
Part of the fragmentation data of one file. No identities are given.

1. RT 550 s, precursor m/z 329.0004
126.011 : 187, 204.984 : 1000, 206.038 : 83, 285.011 : 898, 329.000 : 793
